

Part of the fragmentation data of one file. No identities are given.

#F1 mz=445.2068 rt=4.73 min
top (> 50 %): m/z 171.118, 199.112, 227.108, 295.155
high (20–50 %): m/z 117.069, 143.086, 181.099, 217.124, 245.119, 259.134, 277.145, 313.163, 445.207
mid (5–20 %): m/z 119.081, 145.070, 147.078, 157.095, 169.101, 172.110, 177.078, 183.109, 189.125, 200.096, 200.115, 201.090, 201.114, 203.101, 209.097, 215.108, 218.124, 228.106, 231.133, 246.120, 260.136, 278.149, 296.159
